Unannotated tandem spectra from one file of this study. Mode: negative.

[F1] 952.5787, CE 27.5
Peak m/z: 78.9579 140.0112 196.0379 214.0483 241.2175 242.2209 438.2635 439.2668 867.4812
INTENSITY: 16 5 9 2 100 7 76 7 2

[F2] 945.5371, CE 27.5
Peak m/z: 78.9579 96.9686 150.9796 152.9952 171.0059 431.2209 432.2244
INTENSITY: 51 7 2 100 5 40 4

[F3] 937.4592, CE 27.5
Peak m/z: 71.0127 85.0284 89.0235 96.9591 101.0234 113.0234 122.0605 191.0559 241.0983 283.1087 581.2366 901.4821 902.4838 937.4602
INTENSITY: 10 4 7 3 6 4 3 3 3 4 14 83 16 100

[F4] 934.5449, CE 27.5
Peak m/z: 78.9579 96.9591 96.9686 152.9953 171.0060 245.0435 253.2175 255.2323 452.2785 481.2583 482.2617
INTENSITY: 24 8 3 35 9 53 25 3 3 100 8

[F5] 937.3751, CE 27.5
Peak m/z: 71.0127 101.0236 122.0604 134.0605 152.0712 460.1896 611.2513 625.2686 626.2711 643.2791 644.2812 685.2899 686.2927 745.3108
INTENSITY: 12 18 53 8 84 10 13 100 19 64 13 40 8 19

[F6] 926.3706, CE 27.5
Peak m/z: 71.0127 85.0285 113.0235 122.0604 134.0602 152.0712 173.0452 251.0820 460.1884 593.2401 625.2681 626.2697 863.3744 864.3777
INTENSITY: 9 4 4 34 7 57 5 6 5 6 100 25 86 23

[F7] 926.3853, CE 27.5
Peak m/z: 107.0368 122.0604 123.0318 134.0606 138.0554 152.0711 251.0829 386.1516 460.1864 593.2426 625.2680 626.2717 894.3596 926.3852
INTENSITY: 9 46 7 8 41 62 5 4 5 10 100 18 4 20

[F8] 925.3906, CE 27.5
Peak m/z: 71.0127 107.0367 122.0604 134.0605 152.0711 251.0825 265.0985 386.1505 460.1889 593.2424 625.2679 626.2704 893.3631 925.3895
INTENSITY: 7 13 70 15 100 8 8 8 7 22 95 18 13 38

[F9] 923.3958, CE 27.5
Peak m/z: 71.0127 89.0234 107.0368 122.0604 134.0605 152.0711 265.0983 386.1508 460.1894 593.2426 625.2679 626.2715 891.3685 923.3947
INTENSITY: 8 5 9 49 10 73 5 6 7 10 100 19 6 28

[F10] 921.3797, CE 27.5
Peak m/z: 71.0127 85.0284 107.0368 122.0604 134.0605 152.0711 460.1889 593.2415 625.2679 626.2710 643.2786 685.2898 847.3420 921.3767
INTENSITY: 7 9 8 44 9 69 7 8 100 17 18 9 17 6

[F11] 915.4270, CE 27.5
Peak m/z: 151.0031 178.9981 226.0274 243.0300 254.0224 255.0303 271.0254 272.0304 300.0283 301.0350 463.0893 464.0927
INTENSITY: 4 3 3 8 4 5 41 4 55 15 100 10

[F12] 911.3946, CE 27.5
Peak m/z: 71.0127 73.0284 83.0128 85.0285 89.0234 101.0235 113.0236 119.0342 137.0966 143.0344 149.0450 161.0451 221.0668 411.2037
INTENSITY: 88 80 31 15 24 100 54 17 23 16 29 51 21 13

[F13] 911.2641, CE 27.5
Peak m/z: 132.0210 134.0367 149.0600 160.0160 161.0209 175.0396 176.0429 193.0504 717.2032 735.2153 736.2200 911.2631
INTENSITY: 29 13 2 100 5 99 5 8 3 13 3 9

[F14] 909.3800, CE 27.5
Peak m/z: 71.0127 101.0234 107.0368 122.0604 134.0605 152.0712 251.0832 265.0984 460.1889 593.2422 625.2679 626.2711 877.3563 909.3798
INTENSITY: 7 5 7 42 9 64 5 5 6 10 100 18 6 26

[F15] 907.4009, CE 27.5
Peak m/z: 71.0126 107.0368 122.0604 134.0604 152.0712 237.0668 251.0833 339.1349 386.1520 460.1886 593.2411 625.2681 626.2707 907.3994
INTENSITY: 7 8 48 10 75 4 5 5 5 7 6 100 17 32

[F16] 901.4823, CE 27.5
Peak m/z: 71.0127 72.9920 73.0284 83.0128 85.0284 87.0077 89.0234 101.0234 113.0236 119.0342 131.0342 143.0343 755.4239 901.4819
INTENSITY: 46 5 12 5 19 9 25 27 16 7 5 5 12 100

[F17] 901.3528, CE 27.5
Peak m/z: 96.9591 199.0402 215.0353 227.0351 243.0303 271.0254 272.0288 299.0203 300.0248 593.2420 608.1397 609.1429 901.3508
INTENSITY: 3 4 2 3 3 49 3 100 9 3 42 6 11

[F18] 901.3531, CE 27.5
Peak m/z: 93.0335 96.9590 121.0288 255.0667 271.0983 405.0981 419.1128 420.1217 421.1301 425.1965 575.2296 593.2400 883.3417 901.3505
INTENSITY: 7 12 28 9 10 10 7 8 9 8 12 26 19 100

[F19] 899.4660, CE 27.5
Peak m/z: 71.0127 73.0283 85.0284 87.0077 89.0234 99.0077 101.0235 111.0079 113.0235 119.0341 131.0342 141.0186 739.4288 740.4320
INTENSITY: 30 9 11 6 20 5 19 13 13 7 6 8 100 24

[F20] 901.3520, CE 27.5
Peak m/z: 121.0287 151.0033 199.0399 243.0302 255.0303 271.0253 299.0204 300.0264 301.0352 371.0783 463.0908 608.1395 609.1422 901.3487
INTENSITY: 11 6 6 7 6 46 100 18 7 7 5 66 10 6

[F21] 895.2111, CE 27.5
Peak m/z: 63.0229 107.0129 122.0605 151.0031 152.0108 152.0711 169.0137 178.9982 361.0883 389.0827 406.0854 407.0929 587.1002 895.2100
INTENSITY: 11 23 15 63 20 21 18 84 13 44 38 40 11 100

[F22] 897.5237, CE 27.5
Peak m/z: 71.0127 97.0286 111.0806 171.1026 197.1181 209.1181 211.1340 227.1290 253.0935 291.1973 292.2016 309.2079 310.2115 545.2987
INTENSITY: 5 7 4 6 25 5 7 4 18 42 4 100 9 6

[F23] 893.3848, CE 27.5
Peak m/z: 71.0127 107.0367 122.0604 134.0605 152.0712 251.0834 265.0983 386.1509 460.1895 593.2421 625.2682 626.2711 861.3562 893.3852
INTENSITY: 7 7 40 9 60 5 5 6 6 8 100 20 4 24

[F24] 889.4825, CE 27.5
Peak m/z: 71.0127 89.0234 101.0235 113.0236 125.0237 169.1229 171.1023 172.1058 213.1133 221.0663 277.2180 397.1384 871.4683 889.4822
INTENSITY: 14 9 10 6 3 21 61 3 3 3 23 5 3 100

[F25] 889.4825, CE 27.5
Peak m/z: 71.0126 85.0285 89.0234 101.0234 113.0236 125.0238 161.0453 171.1022 235.0823 277.2177 278.2211 379.1253 397.1357 415.1464
INTENSITY: 15 5 13 14 7 7 5 100 6 72 6 18 47 8

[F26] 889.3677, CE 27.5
Peak m/z: 123.0080 151.0031 166.0267 181.0502 327.0884 341.1401 342.1107 357.1351 359.1510 623.2507 625.2670 693.2929 829.3471 889.3653
INTENSITY: 10 70 100 70 10 7 7 39 5 8 27 5 8 15

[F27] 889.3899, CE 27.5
Peak m/z: 71.0126 107.0367 122.0604 134.0604 139.0268 152.0711 251.0827 386.1519 460.1899 504.2139 593.2406 625.2679 626.2713 889.3895
INTENSITY: 5 7 41 8 4 62 5 4 6 4 6 100 17 31

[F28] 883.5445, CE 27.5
Peak m/z: 61.9872 71.0127 85.0284 171.1019 211.1337 235.0825 253.0932 277.2177 278.2209 295.2288 309.2078 327.2184 328.2209 563.3091
INTENSITY: 100 7 8 17 10 12 26 76 8 9 19 69 7 8

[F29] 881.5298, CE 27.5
Peak m/z: 71.0126 89.0234 101.0234 195.1389 197.1177 201.1131 209.1181 253.0933 255.2332 291.1973 293.2129 294.2163 309.2077 397.1355
INTENSITY: 14 11 13 9 10 28 44 30 36 27 100 10 65 27

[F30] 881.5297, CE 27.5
Peak m/z: 71.0127 101.0234 195.1389 197.1183 201.1131 209.1182 253.0933 255.2334 275.2023 291.1974 293.2130 294.2162 309.2078 397.1361
INTENSITY: 7 6 8 16 7 12 29 9 6 23 100 10 60 7

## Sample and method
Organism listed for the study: Musa balbisiana
Mass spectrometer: Q Exactive
Study: Reference metabolome of Musa balbisiana, several tissues, redundant spectra removed
